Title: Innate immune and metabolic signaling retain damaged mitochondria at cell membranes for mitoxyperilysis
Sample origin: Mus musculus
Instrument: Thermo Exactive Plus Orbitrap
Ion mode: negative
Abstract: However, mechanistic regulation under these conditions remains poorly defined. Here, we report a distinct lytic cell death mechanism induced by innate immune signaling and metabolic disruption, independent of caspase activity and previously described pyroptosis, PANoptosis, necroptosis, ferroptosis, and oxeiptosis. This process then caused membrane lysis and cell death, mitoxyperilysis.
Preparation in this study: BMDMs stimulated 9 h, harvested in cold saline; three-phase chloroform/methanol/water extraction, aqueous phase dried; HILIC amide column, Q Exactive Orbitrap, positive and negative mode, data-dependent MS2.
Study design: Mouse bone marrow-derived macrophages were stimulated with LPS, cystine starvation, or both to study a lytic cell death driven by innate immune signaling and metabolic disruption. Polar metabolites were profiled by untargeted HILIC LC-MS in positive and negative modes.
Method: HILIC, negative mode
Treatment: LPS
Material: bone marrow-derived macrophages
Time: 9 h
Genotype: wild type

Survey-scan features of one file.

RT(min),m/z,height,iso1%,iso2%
7.75,137.9866,3.9e4,-,-
7.79,241.9960,6.4e5,20,-
7.79,123.9020,4.9e5,-,-
7.79,87.0085,3.9e5,-,-
7.79,101.0607,3.4e5,-,-
7.79,124.9715,2.1e5,-,-
7.79,136.9913,1.6e5,-,-
7.79,118.9268,7.8e4,-,-
7.79,211.0586,7.4e4,-,-
7.79,137.9404,7.1e4,-,-
7.79,85.0493,6.1e4,-,-
7.79,265.0746,5.0e4,-,-
7.79,658.3109,4.4e4,-,-
7.79,127.0402,4.3e4,-,-
7.79,356.0565,3.7e4,-,-
7.83,151.0167,5.1e5,-,-
7.83,505.0568,2.7e5,-,-
7.83,242.9943,2.5e5,25,-
7.83,153.0137,1.8e5,-,-
7.83,141.0169,1.7e5,-,-
7.83,145.0505,1.3e5,-,-
7.83,438.0264,1.3e5,-,-
7.83,183.0330,9.7e4,-,-
7.83,85.0502,9.3e4,-,-
7.83,118.9906,9.2e4,-,-
7.83,123.0122,8.7e4,-,-
7.83,281.0639,8.0e4,-,-
7.83,137.0243,7.2e4,-,-
7.83,61.0176,6.8e4,-,-
7.83,215.0922,6.0e4,-,-
7.83,730.0924,5.7e4,-,-
7.83,281.2482,5.5e4,-,-
7.83,72.9927,4.9e4,-,-
7.83,199.0070,4.6e4,-,-
7.83,129.0934,4.2e4,-,-
7.83,182.9884,4.1e4,-,-
7.83,465.3045,3.9e4,-,-
7.87,79.9569,1.1e5,-,-
7.87,183.9997,6.4e4,-,-
7.87,200.9862,5.6e4,-,-
